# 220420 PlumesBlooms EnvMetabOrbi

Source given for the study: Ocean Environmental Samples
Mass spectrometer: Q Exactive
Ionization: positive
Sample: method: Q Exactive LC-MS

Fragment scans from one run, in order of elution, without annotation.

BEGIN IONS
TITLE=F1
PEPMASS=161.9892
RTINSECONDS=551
88.0752 80
116.0706 999
END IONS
